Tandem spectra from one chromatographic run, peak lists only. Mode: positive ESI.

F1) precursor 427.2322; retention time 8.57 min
310.153=2
325.178=100
326.181=24
327.183=3

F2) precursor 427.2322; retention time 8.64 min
310.153=2
325.178=100
326.181=25
327.184=3

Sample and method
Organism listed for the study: Environmental
MS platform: Agilent 6545 LC/Q-TOF
Dataset: Drug metabolism by the human gut microbiome
